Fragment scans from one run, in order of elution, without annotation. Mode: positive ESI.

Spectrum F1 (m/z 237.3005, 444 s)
112.1215|763
116.9491|781
135.1172|799
137.1395|454
139.1462|563
167.0197|799
179.0670|926
179.1522|327
219.2141|999
221.1482|799

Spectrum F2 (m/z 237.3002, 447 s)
79.9149|268
94.9926|253
95.0780|239
117.9626|413
135.0316|362
137.1343|376
139.1086|398
141.1272|275
149.1308|275
156.0549|116
165.1629|239
195.0333|246
218.9460|159
219.2080|999
220.2199|413
221.2251|282

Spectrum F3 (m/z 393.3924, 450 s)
95.0293|999
139.0731|895
153.0219|620
157.0979|672
159.1146|878
167.0348|448
175.0920|638
210.0369|809
218.0779|982
267.1127|758
290.8385|551
296.1566|775
297.2603|551
308.1449|809
311.1528|655
313.1392|534
377.3496|448
391.3230|603

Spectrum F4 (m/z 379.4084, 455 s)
101.9422|810
107.0351|482
116.0964|706
153.9542|741
180.0964|672
208.8021|723
231.1668|534
284.9442|465
301.1438|723
306.7885|482
317.1496|551
335.1708|810
348.3029|465
363.3126|586
365.0633|741
368.2602|672
376.7827|999
377.1806|586

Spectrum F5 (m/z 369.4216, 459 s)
200.0505|611
215.0530|707
223.0250|513
239.0565|416
248.1187|624
251.1274|721
253.0990|624
255.1451|846
291.2121|541
293.2838|513
308.9806|513
328.8647|638
347.2408|444
349.2349|444
352.2947|486
354.3107|472
367.2781|999
367.3206|486

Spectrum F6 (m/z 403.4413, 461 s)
81.0054|113
141.1625|164
159.1198|110
171.1127|140
171.1365|999
172.1451|134
173.0705|146
193.9675|158
283.2498|119
293.0488|179
320.1968|146
337.2024|122
369.2377|128
373.2521|113
374.2754|134
384.9137|125
388.2511|128
401.1985|116

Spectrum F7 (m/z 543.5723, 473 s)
123.0381|732
158.9609|699
181.0924|999
187.0780|683
226.7870|633
227.1951|732
255.2424|649
258.0509|649
290.1385|800
305.1746|683
343.2274|766
369.2090|783
468.8341|899
469.3686|666
476.3960|683
529.4377|833
540.3726|666
541.9929|649

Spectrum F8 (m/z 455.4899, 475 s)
141.0881|400
156.9771|500
162.9821|420
239.2300|520
275.8383|450
283.2676|350
296.8329|470
313.2743|350
349.2135|360
384.1887|320
386.4034|400
395.2749|999
396.2748|520
409.1702|350
437.3656|360
438.2774|320
452.4799|310
453.3650|340

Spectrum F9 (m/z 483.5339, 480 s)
111.0148|413
126.9082|271
133.1087|303
165.0974|329
178.1212|303
191.1753|277
201.1706|277
227.1254|284
240.2428|367
311.2943|303
339.2159|277
432.2285|284
449.3316|355
468.3845|277
480.3293|490
480.3768|335
481.2592|445
481.3530|999

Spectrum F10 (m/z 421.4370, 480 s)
144.9239|479
179.1424|799
215.1854|999
225.2545|619
227.0200|559
259.2341|679
282.1466|500
336.6991|400
338.0185|460
358.1612|559
378.2982|559
397.9214|739
404.2460|999
405.3510|380
406.3612|959
416.9268|539
419.2623|699
419.3031|599

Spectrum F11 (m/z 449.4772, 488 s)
105.0693|654
109.1010|999
191.1639|600
199.0631|745
270.9731|618
293.1839|872
315.0886|563
321.2326|581
381.2842|563
408.2909|618
409.2968|672
410.3119|999
428.1198|600
432.2926|545
447.1093|545
447.2967|618
447.3079|745
447.3913|545

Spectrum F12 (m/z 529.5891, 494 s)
109.1250|677
155.0805|741
193.2394|790
213.1308|693
252.1824|774
291.2986|790
314.2045|822
323.2931|677
328.3547|725
346.8633|935
380.8452|903
381.3153|999
432.1640|741
464.8094|725
472.6772|854
493.9394|854
495.4167|822
496.4416|886

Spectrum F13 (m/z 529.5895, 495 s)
216.1508|554
264.9655|566
290.2764|578
310.0618|602
361.8089|554
397.8706|662
464.4307|614
480.9457|722
484.7503|566
491.4598|541
495.4342|541
495.9615|554
496.9237|698
499.2422|541
509.5670|614
525.6720|566
527.4279|554
527.5308|999

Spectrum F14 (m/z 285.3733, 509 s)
125.1293|616
137.1397|574
139.1112|892
149.1311|935
182.1587|999
202.1931|722
228.1273|786
280.0080|382
282.0997|191

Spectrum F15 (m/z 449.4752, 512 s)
134.9924|214
175.1108|671
247.0169|757
381.2803|514
382.2949|543
431.2404|614
434.3494|385
436.7914|271
443.2154|314
447.2496|400
447.3150|999

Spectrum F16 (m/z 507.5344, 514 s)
133.0848|870
144.0761|999
173.1493|685
175.1345|685
196.8886|796
223.1263|832
282.1694|814
349.1721|648
423.3005|832
429.3333|685
485.3489|666
489.3641|777
491.4088|870
504.3626|703
505.1341|759
505.2280|777
505.3756|740
505.4740|944

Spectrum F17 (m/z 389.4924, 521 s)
103.8982|840
113.1308|682
117.0894|666
125.1335|587
141.1767|714
149.0263|666
155.1785|793
155.1983|936
197.2208|857
198.2505|761
213.2178|777
234.1166|635
240.2426|603
255.2629|999
264.0290|555
313.2452|635
313.3066|983
387.2346|571

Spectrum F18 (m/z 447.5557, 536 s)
76.9506|188
97.0631|204
117.0917|489
119.0454|196
127.1468|326
128.1540|196
141.1633|171
155.1799|179
197.2243|232
199.2319|196
255.2691|273
256.2688|298
270.9846|192
287.3431|216
313.3073|999
314.3130|192
315.0025|179
385.3659|200

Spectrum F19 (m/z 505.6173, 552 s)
103.0742|322
127.1470|773
128.1565|277
141.1624|254
155.1775|372
175.1332|367
197.2240|999
233.1765|316
255.2646|666
262.0730|277
278.1886|299
300.9946|260
313.3109|491
314.3130|237
390.8981|293
441.2645|243
503.3937|254
504.0603|254

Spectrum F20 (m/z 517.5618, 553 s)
123.0718|395
135.0014|487
177.1095|579
199.0301|526
226.9529|697
233.1157|644
234.1225|605
245.9449|487
270.9704|526
315.0011|999
381.2994|500
418.2884|513
443.7635|460
445.7024|526
451.1763|421
451.3411|487
486.3005|421
515.4117|408

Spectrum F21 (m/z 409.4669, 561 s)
108.9831|284
130.9974|329
135.0589|999
159.0310|409
182.1891|272
199.9489|533
230.1420|250
271.0900|976
272.0968|965
305.2837|511
311.6984|306
320.3885|443
327.3732|272
339.1012|352
360.7566|511
401.3871|227
407.3667|704
407.4563|420

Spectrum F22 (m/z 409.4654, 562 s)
203.0875|661
222.2521|645
224.2327|538
271.1115|999
290.1736|446
296.1204|584
298.1309|553
299.0458|522
328.7226|692
345.1737|538
354.3382|400
368.4437|707
371.3377|108
407.3697|645

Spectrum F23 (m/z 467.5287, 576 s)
110.9000|999
122.0975|697
149.0498|792
226.9520|603
248.8045|641
254.0739|886
260.9424|829
273.9290|697
274.9939|754
315.0071|810
328.9354|716
331.0609|980
334.9682|904
355.0211|829
359.0444|754
413.1461|829
424.3440|678
467.5264|754

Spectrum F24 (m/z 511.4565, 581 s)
100.1232|79
109.1008|85
135.0052|91
142.9372|999
199.1496|93
226.9486|93
270.9790|79
304.9588|104
431.3198|76
441.2118|98
492.4555|81
508.2882|97
508.8097|100
509.1724|87
509.2128|76
509.2711|72
509.4336|79
509.7697|87

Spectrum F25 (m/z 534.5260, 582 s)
113.1089|825
183.0633|714
286.9608|936
292.3047|714
335.2518|603
353.2306|634
401.9297|603
458.9588|587
488.1726|745
531.2104|999
531.3022|618
531.3906|587
531.8390|618
532.0088|777
532.3439|761
532.4174|745
532.6699|888
532.8445|777

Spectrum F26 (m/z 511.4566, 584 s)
86.9025|102
135.1144|121
142.9370|999
144.9320|158
147.1178|133
226.9467|116
304.9685|131
309.9881|87
312.0551|109
333.0706|99
454.7626|82
469.3316|158
504.5644|116
508.2768|85
508.3306|170
509.2687|104
509.3047|97
509.3565|138

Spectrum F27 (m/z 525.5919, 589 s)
121.0819|999
135.0012|539
188.1035|682
270.3091|571
270.9770|840
281.9480|936
330.0705|840
343.0479|714
391.9173|571
457.3083|587
460.8301|523
486.1852|603
488.0473|523
504.4753|634
505.4770|698
511.3098|793
522.3162|840
523.3581|698

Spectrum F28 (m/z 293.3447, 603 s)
121.9611|185
149.1323|324
160.1308|999
189.9687|185
193.1138|180
245.0738|143
255.0834|213
257.1087|273
258.0093|176
261.9493|217
265.0341|157
291.1461|162

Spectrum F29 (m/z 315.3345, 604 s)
139.9700|333
175.9529|972
187.1293|999

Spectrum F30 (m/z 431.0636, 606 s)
90.9781|181
149.1591|181
158.9689|417
195.0044|329
226.9501|999
294.9342|198
343.9247|176
362.9256|746
363.0751|198
389.1595|192
428.2265|263
428.3048|121
429.1700|137
429.2789|198
429.3102|159

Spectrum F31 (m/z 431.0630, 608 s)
90.9758|196
103.0733|251
134.9978|294
156.9843|221
158.9610|282
226.8519|202
226.9473|999
237.1658|141
250.8760|257
292.9131|276
293.0630|313
312.3025|251
316.9581|215
428.2986|270
428.9783|202
429.1638|313
429.2256|239
429.2875|227

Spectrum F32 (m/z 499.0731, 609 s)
158.9660|617
175.0273|255
203.0800|168
211.1353|275
216.1466|235
226.9502|550
294.9225|255
327.7258|235
333.1117|209
362.9212|999
428.8876|214
430.9030|571
430.9357|418
431.9137|194
459.3752|173
496.3828|270
497.3012|173
497.3811|189

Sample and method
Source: Homo sapiens
MS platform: maXis
Preparation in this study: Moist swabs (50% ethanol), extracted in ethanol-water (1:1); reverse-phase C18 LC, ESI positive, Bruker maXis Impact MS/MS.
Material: skin swab
Method: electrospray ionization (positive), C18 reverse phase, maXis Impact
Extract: ethanol-water (1:1)
Clinical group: healthy
Title: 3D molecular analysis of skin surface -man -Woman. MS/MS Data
